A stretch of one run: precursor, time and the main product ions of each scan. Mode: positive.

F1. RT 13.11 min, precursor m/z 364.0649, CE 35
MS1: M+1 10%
135.158 ... 39
152.081 ... 999

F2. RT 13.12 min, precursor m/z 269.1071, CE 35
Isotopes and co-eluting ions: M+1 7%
136.163 ... 999
137.117 ... 58

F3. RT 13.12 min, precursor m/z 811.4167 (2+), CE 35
308.134 ... 36
421.358 ... 24
439.140 ... 21
456.233 ... 29
509.250 ... 16
538.201 ... 20
611.506 ... 15
658.033 ... 33
665.771 ... 115
666.513 ... 157
671.445 ... 26
680.004 ... 675
681.018 ... 121
722.599 ... 181
723.526 ... 37
727.563 ... 65
728.342 ... 37
736.555 ... 999
737.435 ... 175
787.819 ... 76
788.488 ... 125
793.113 ... 94
794.099 ... 56
994.401 ... 47
995.421 ... 36
1065.328 ... 79
1066.385 ... 64
1067.175 ... 16
1136.483 ... 15
1164.442 ... 189
1165.481 ... 124
1166.586 ... 61
1221.413 ... 108
1222.452 ... 104
1223.460 ... 36
1358.597 ... 16

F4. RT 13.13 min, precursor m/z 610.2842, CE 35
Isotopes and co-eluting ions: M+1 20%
174.190 ... 31
192.173 ... 16
195.143 ... 158
196.230 ... 18
204.104 ... 11
224.242 ... 22
236.259 ... 87
288.273 ... 12
333.243 ... 12
336.320 ... 17
337.172 ... 16
348.359 ... 22
365.216 ... 123
366.224 ... 47
368.139 ... 89
369.177 ... 25
380.223 ... 17
397.214 ... 938
398.244 ... 219
404.269 ... 23
413.285 ... 20
434.233 ... 26
436.139 ... 122
437.143 ... 25
448.186 ... 999
449.274 ... 223
560.390 ... 13
577.204 ... 210
578.240 ... 83
591.243 ... 24
592.221 ... 30
593.290 ... 11

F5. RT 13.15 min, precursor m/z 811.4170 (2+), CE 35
308.186 ... 39
421.228 ... 15
439.271 ... 19
456.177 ... 22
538.293 ... 20
609.336 ... 16
611.399 ... 15
657.424 ... 24
665.742 ... 121
666.502 ... 173
671.140 ... 23
672.042 ... 15
680.050 ... 675
680.971 ... 102
722.453 ... 113
723.100 ... 93
727.638 ... 69
728.452 ... 33
736.559 ... 999
737.496 ... 164
780.316 ... 16
788.117 ... 153
788.978 ... 29
793.099 ... 50
794.109 ... 44
994.425 ... 45
995.418 ... 21
1065.420 ... 109
1066.422 ... 53
1164.413 ... 173
1165.532 ... 149
1166.524 ... 39
1221.463 ... 104
1222.497 ... 87
1223.530 ... 33
1359.595 ... 15

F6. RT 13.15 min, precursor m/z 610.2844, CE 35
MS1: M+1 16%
174.083 ... 33
192.208 ... 17
195.088 ... 167
196.166 ... 16
224.143 ... 28
236.126 ... 92
237.118 ... 11
336.156 ... 27
337.347 ... 13
348.173 ... 21
365.243 ... 155
366.265 ... 43
368.221 ... 131
369.249 ... 29
380.218 ... 18
397.236 ... 957
398.233 ... 260
404.148 ... 23
413.198 ... 22
434.248 ... 17
436.092 ... 136
437.247 ... 24
448.225 ... 999
449.271 ... 239
560.248 ... 16
577.220 ... 234
578.201 ... 84
591.208 ... 20
592.208 ... 25

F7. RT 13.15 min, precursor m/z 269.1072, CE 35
136.174 ... 999
137.128 ... 57

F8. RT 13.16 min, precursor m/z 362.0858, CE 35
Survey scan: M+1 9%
136.133 ... 999
227.087 ... 22
330.110 ... 19
344.169 ... 12

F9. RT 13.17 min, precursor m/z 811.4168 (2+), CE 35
308.174 ... 43
456.163 ... 24
533.248 ... 20
538.349 ... 20
609.418 ... 22
626.415 ... 22
666.131 ... 248
666.890 ... 88
671.478 ... 24
679.881 ... 463
680.577 ... 469
681.421 ... 43
722.636 ... 215
723.349 ... 59
727.966 ... 94
736.266 ... 431
736.956 ... 999
780.291 ... 17
788.155 ... 183
788.989 ... 17
793.348 ... 99
794.296 ... 32
994.456 ... 58
995.465 ... 49
1065.431 ... 87
1066.386 ... 116
1067.331 ... 18
1136.515 ... 15
1164.467 ... 179
1165.441 ... 197
1166.479 ... 73
1221.461 ... 92
1222.514 ... 125
1223.500 ... 32
1358.595 ... 19
1359.598 ... 19

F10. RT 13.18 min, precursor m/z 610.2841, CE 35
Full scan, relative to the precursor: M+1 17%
174.194 ... 39
192.102 ... 20
195.134 ... 161
196.228 ... 14
215.162 ... 11
224.135 ... 34
236.234 ... 79
237.174 ... 12
333.165 ... 12
336.188 ... 25
337.261 ... 19
348.310 ... 15
365.187 ... 126
366.198 ... 37
368.173 ... 126
369.329 ... 28
380.143 ... 17
397.146 ... 937
398.266 ... 212
404.205 ... 13
413.317 ... 13
434.081 ... 39
436.105 ... 115
437.236 ... 27
448.181 ... 999
449.214 ... 205
560.123 ... 13
577.192 ... 235
578.296 ... 72
591.250 ... 25
592.219 ... 28

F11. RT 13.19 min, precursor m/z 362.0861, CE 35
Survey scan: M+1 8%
136.071 ... 999
227.085 ... 26
268.204 ... 12
330.015 ... 20
344.081 ... 11
346.026 ... 18

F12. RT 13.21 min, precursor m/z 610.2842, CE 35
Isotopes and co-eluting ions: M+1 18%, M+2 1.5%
174.183 ... 31
192.193 ... 29
195.181 ... 164
196.132 ... 16
224.240 ... 19
236.200 ... 99
237.171 ... 12
333.138 ... 11
334.282 ... 11
336.245 ... 17
337.349 ... 17
348.169 ... 31
365.226 ... 141
366.326 ... 60
368.186 ... 114
369.313 ... 17
380.132 ... 15
397.246 ... 970
398.227 ... 223
404.139 ... 12
413.221 ... 12
434.274 ... 30
436.168 ... 157
437.217 ... 25
448.230 ... 999
449.231 ... 250
560.321 ... 12
577.232 ... 188
578.329 ... 93
580.298 ... 14
591.261 ... 14
592.223 ... 32

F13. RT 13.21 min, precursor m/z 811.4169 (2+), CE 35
308.203 ... 28
421.203 ... 19
439.182 ... 14
456.147 ... 20
538.218 ... 16
611.599 ... 14
666.078 ... 219
666.858 ... 44
671.259 ... 15
679.800 ... 329
680.467 ... 422
681.420 ... 20
722.674 ... 186
723.507 ... 38
727.280 ... 30
728.052 ... 57
736.558 ... 999
737.419 ... 135
780.277 ... 18
788.056 ... 153
788.950 ... 38
792.743 ... 32
793.551 ... 71
994.330 ... 47
995.408 ... 24
1065.444 ... 96
1066.448 ... 66
1067.472 ... 16
1136.451 ... 18
1164.470 ... 207
1165.511 ... 134
1166.540 ... 38
1221.472 ... 94
1222.480 ... 82
1223.468 ... 21
1359.558 ... 14

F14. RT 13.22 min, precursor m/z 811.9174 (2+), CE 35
308.246 ... 28
456.202 ... 21
539.238 ... 18
666.225 ... 233
667.010 ... 109
671.802 ... 21
680.181 ... 658
680.936 ... 376
681.946 ... 16
714.492 ... 22
723.029 ... 273
724.009 ... 22
727.730 ... 45
728.539 ... 56
736.716 ... 999
737.435 ... 563
788.547 ... 233
789.435 ... 39
793.630 ... 112
794.483 ... 39
994.412 ... 30
995.435 ... 50
996.414 ... 16
1065.433 ... 55
1066.463 ... 103
1067.418 ... 41
1137.594 ... 22
1164.452 ... 97
1165.510 ... 228
1166.487 ... 109
1167.448 ... 27
1221.468 ... 45
1222.489 ... 139
1223.438 ... 65
1224.504 ... 20
1359.629 ... 16

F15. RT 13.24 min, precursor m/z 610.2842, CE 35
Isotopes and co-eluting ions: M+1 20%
174.160 ... 28
192.062 ... 29
195.209 ... 159
196.131 ... 10
224.087 ... 25
236.193 ... 70
237.237 ... 15
242.159 ... 13
322.152 ... 12
334.241 ... 13
336.188 ... 20
337.172 ... 21
348.121 ... 20
353.244 ... 12
365.172 ... 142
366.185 ... 62
368.231 ... 97
369.265 ... 26
379.716 ... 14
397.185 ... 950
398.271 ... 230
404.162 ... 19
413.280 ... 11
434.268 ... 32
436.082 ... 132
437.262 ... 25
448.152 ... 999
449.238 ... 260
560.140 ... 12
577.248 ... 232
578.290 ... 94
591.278 ... 27
592.353 ... 27

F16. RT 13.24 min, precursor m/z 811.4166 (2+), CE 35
290.292 ... 15
308.234 ... 44
456.217 ... 16
538.259 ... 30
609.366 ... 17
611.541 ... 16
657.693 ... 21
665.851 ... 98
666.464 ... 165
671.598 ... 15
679.721 ... 278
680.472 ... 475
713.779 ... 17
722.639 ... 156
723.472 ... 40
727.737 ... 48
728.517 ... 25
736.562 ... 999
737.389 ... 216
780.493 ... 21
787.719 ... 55
788.475 ... 148
793.323 ... 82
794.423 ... 19
994.365 ... 38
995.274 ... 39
1065.367 ... 73
1066.370 ... 71
1067.535 ... 18
1164.492 ... 196
1165.545 ... 160
1166.449 ... 55
1181.431 ... 16
1221.461 ... 86
1222.460 ... 89
1223.499 ... 23

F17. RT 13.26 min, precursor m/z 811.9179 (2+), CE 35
308.164 ... 29
421.271 ... 23
439.237 ... 20
456.199 ... 17
538.222 ... 21
611.727 ... 16
658.085 ... 20
666.235 ... 225
667.058 ... 113
671.988 ... 29
680.195 ... 643
680.972 ... 314
722.849 ... 190
723.606 ... 79
727.767 ... 60
728.530 ... 50
736.725 ... 999
737.455 ... 474
788.294 ... 134
788.987 ... 113
793.623 ... 122
794.426 ... 26
994.453 ... 31
995.424 ... 57
996.444 ... 17
1065.330 ... 55
1066.374 ... 103
1067.415 ... 40
1164.456 ... 107
1165.449 ... 229
1166.527 ... 104
1167.510 ... 18
1221.470 ... 63
1222.501 ... 146
1223.542 ... 63
1359.609 ... 17

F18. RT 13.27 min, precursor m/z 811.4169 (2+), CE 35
308.299 ... 48
421.285 ... 34
439.095 ... 24
456.193 ... 30
533.345 ... 23
538.341 ... 40
657.167 ... 22
666.103 ... 394
666.985 ... 63
671.450 ... 32
680.056 ... 999
681.032 ... 185
722.341 ... 145
723.002 ... 162
727.437 ... 40
728.067 ... 63
736.307 ... 832
736.959 ... 880
780.384 ... 23
788.100 ... 212
788.951 ... 46
793.036 ... 101
793.852 ... 29
994.306 ... 73
995.295 ... 43
1065.337 ... 109
1066.389 ... 97
1067.434 ... 26
1136.493 ... 26
1164.482 ... 247
1165.475 ... 198
1166.458 ... 62
1221.411 ... 148
1222.469 ... 119
1223.438 ... 39
1359.494 ... 24

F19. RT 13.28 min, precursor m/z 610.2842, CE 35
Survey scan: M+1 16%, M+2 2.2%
174.217 ... 31
192.103 ... 21
195.220 ... 156
196.221 ... 20
224.214 ... 39
236.138 ... 87
254.316 ... 10
322.073 ... 16
333.259 ... 14
334.255 ... 13
336.168 ... 21
337.263 ... 14
348.267 ... 22
365.189 ... 138
366.223 ... 49
368.175 ... 102
369.195 ... 23
380.280 ... 11
397.242 ... 942
398.244 ... 229
404.163 ... 20
413.249 ... 22
434.137 ... 29
436.043 ... 125
437.213 ... 27
448.205 ... 999
449.312 ... 223
560.221 ... 17
577.196 ... 224
578.263 ... 77
591.190 ... 27
592.272 ... 27

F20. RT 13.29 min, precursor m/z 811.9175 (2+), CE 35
308.282 ... 30
309.227 ... 18
421.283 ... 25
439.194 ... 28
533.747 ... 20
538.206 ... 20
657.607 ... 21
666.190 ... 211
666.955 ... 119
671.652 ... 31
680.198 ... 637
680.977 ... 408
682.142 ... 19
722.347 ... 50
723.167 ... 255
728.152 ... 122
736.737 ... 999
737.468 ... 538
788.579 ... 225
789.453 ... 38
793.616 ... 144
794.487 ... 24
994.336 ... 39
995.372 ... 65
996.436 ... 21
1065.329 ... 50
1066.383 ... 115
1067.441 ... 32
1164.527 ... 132
1165.496 ... 280
1166.467 ... 123
1167.534 ... 23
1182.579 ... 26
1221.439 ... 59
1222.452 ... 170
1223.472 ... 78

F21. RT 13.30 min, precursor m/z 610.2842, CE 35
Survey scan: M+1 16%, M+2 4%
174.178 ... 37
192.218 ... 18
195.117 ... 181
196.166 ... 26
204.043 ... 14
224.197 ... 30
236.157 ... 94
237.201 ... 10
334.303 ... 10
336.268 ... 25
337.268 ... 14
348.291 ... 19
353.192 ... 17
354.207 ... 11
365.255 ... 150
366.208 ... 56
368.161 ... 124
369.258 ... 23
380.316 ... 23
397.223 ... 996
398.316 ... 219
404.272 ... 19
413.267 ... 15
434.299 ... 40
436.109 ... 136
437.225 ... 31
448.210 ... 999
449.228 ... 253
560.305 ... 20
577.185 ... 249
578.282 ... 83
591.301 ... 21
592.234 ... 25

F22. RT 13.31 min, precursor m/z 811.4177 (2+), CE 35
308.166 ... 55
421.273 ... 30
456.192 ... 30
657.974 ... 32
665.804 ... 203
666.472 ... 207
671.213 ... 37
680.066 ... 976
681.024 ... 156
682.433 ... 27
714.118 ... 30
722.581 ... 258
723.443 ... 76
727.722 ... 87
728.397 ... 25
736.311 ... 732
736.968 ... 999
737.816 ... 65
780.223 ... 36
788.114 ... 241
789.032 ... 50
792.699 ... 27
793.489 ... 120
994.322 ... 79
995.367 ... 44
1065.361 ... 115
1066.398 ... 76
1067.490 ... 27
1164.498 ... 299
1165.502 ... 220
1166.481 ... 45
1182.013 ... 26
1221.533 ... 176
1222.476 ... 107
1223.516 ... 50
1358.552 ... 29

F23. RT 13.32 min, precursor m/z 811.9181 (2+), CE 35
308.156 ... 35
439.110 ... 25
456.181 ... 28
539.313 ... 24
611.525 ... 23
658.135 ... 30
666.211 ... 224
666.908 ... 130
680.250 ... 842
681.021 ... 302
722.842 ... 181
723.509 ... 112
728.116 ... 86
728.883 ... 25
736.742 ... 999
737.451 ... 725
780.366 ... 27
781.315 ... 25
788.547 ... 291
789.476 ... 39
793.211 ... 48
793.839 ... 76
794.558 ... 41
994.309 ... 42
995.326 ... 69
1065.475 ... 65
1066.423 ... 109
1067.433 ... 35
1164.583 ... 146
1165.472 ... 236
1166.468 ... 148
1167.539 ... 37
1221.602 ... 69
1222.502 ... 152
1223.494 ... 76
1224.517 ... 23

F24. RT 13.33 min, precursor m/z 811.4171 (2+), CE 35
308.177 ... 39
421.240 ... 37
439.077 ... 32
456.157 ... 28
538.409 ... 30
657.084 ... 29
666.118 ... 356
666.917 ... 59
671.229 ... 38
679.841 ... 525
680.518 ... 694
722.568 ... 272
723.370 ... 58
727.845 ... 152
736.240 ... 709
736.957 ... 999
738.022 ... 34
780.277 ... 24
788.089 ... 262
788.864 ... 67
793.245 ... 104
794.043 ... 49
994.369 ... 72
995.329 ... 50
1065.398 ... 130
1066.402 ... 105
1067.421 ... 34
1136.419 ... 35
1164.460 ... 236
1165.491 ... 242
1166.449 ... 57
1221.501 ... 147
1222.561 ... 128
1223.525 ... 44
1358.603 ... 26
1359.674 ... 26

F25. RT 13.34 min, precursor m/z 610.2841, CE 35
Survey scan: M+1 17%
174.211 ... 33
192.144 ... 27
195.121 ... 165
196.233 ... 15
204.061 ... 13
215.149 ... 18
224.167 ... 26
236.156 ... 105
237.262 ... 12
242.132 ... 11
334.065 ... 10
336.251 ... 28
337.196 ... 19
348.234 ... 20
354.399 ... 14
365.202 ... 134
366.322 ... 46
368.263 ... 106
369.261 ... 15
380.185 ... 25
397.240 ... 999
398.274 ... 240
404.169 ... 14
413.292 ... 16
434.236 ... 19
435.119 ... 11
436.148 ... 125
437.197 ... 31
448.201 ... 982
449.300 ... 257
560.194 ... 19
577.192 ... 225
578.301 ... 91
591.516 ... 32
592.323 ... 38
593.229 ... 11

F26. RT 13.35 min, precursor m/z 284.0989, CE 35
152.098 ... 999

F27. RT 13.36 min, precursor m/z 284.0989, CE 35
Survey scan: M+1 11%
152.068 ... 999

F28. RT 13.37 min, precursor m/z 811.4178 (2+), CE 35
308.177 ... 36
421.320 ... 19
439.324 ... 19
456.215 ... 19
538.235 ... 21
665.820 ... 131
666.526 ... 153
671.499 ... 25
679.759 ... 293
680.448 ... 475
681.485 ... 22
714.213 ... 19
722.294 ... 107
722.995 ... 137
727.636 ... 58
728.351 ... 36
736.588 ... 999
737.436 ... 182
780.442 ... 18
788.106 ... 166
788.934 ... 39
793.165 ... 85
794.104 ... 44
994.320 ... 33
995.501 ... 30
1065.413 ... 113
1066.469 ... 60
1067.495 ... 21
1164.386 ... 212
1165.422 ... 172
1166.458 ... 57
1181.523 ... 17
1221.503 ... 118
1222.556 ... 100
1223.465 ... 22
1358.511 ... 20

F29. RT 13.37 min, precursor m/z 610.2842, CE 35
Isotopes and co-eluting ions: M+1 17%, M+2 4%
174.176 ... 33
192.198 ... 26
195.125 ... 165
196.245 ... 17
224.187 ... 37
236.174 ... 89
242.118 ... 10
336.150 ... 32
337.201 ... 21
348.317 ... 25
354.242 ... 10
365.219 ... 153
366.285 ... 49
368.116 ... 113
369.314 ... 20
397.184 ... 917
398.207 ... 284
404.304 ... 17
413.172 ... 25
434.261 ... 24
436.115 ... 115
437.129 ... 21
448.198 ... 999
449.265 ... 234
560.366 ... 13
577.261 ... 236
578.317 ... 79
591.336 ... 18
592.176 ... 24

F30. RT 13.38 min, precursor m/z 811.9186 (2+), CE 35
308.177 ... 45
439.193 ... 21
533.708 ... 20
538.424 ... 24
611.839 ... 21
666.226 ... 245
666.987 ... 101
672.007 ... 31
680.182 ... 701
680.957 ... 368
715.106 ... 29
722.776 ... 193
723.521 ... 104
727.780 ... 43
728.520 ... 75
736.705 ... 999
737.412 ... 522
788.486 ... 232
789.464 ... 21
793.598 ... 137
794.399 ... 62
994.459 ... 34
995.409 ... 47
996.383 ... 24
1065.382 ... 70
1066.445 ... 110
1067.465 ... 40
1137.573 ... 23
1164.491 ... 114
1165.449 ... 292
1166.473 ... 138
1167.440 ... 22
1221.375 ... 43
1222.479 ... 142
1223.510 ... 51
1359.493 ... 20

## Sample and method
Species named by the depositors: Spinacia oleracea
Acquired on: LTQ-FT (Thermo Fisher Scientific)
Sample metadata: organism: Spinacia oleracea; tissue: leaf; treatment: UV cut film; cultivar: Wasesaradaakari
Accession: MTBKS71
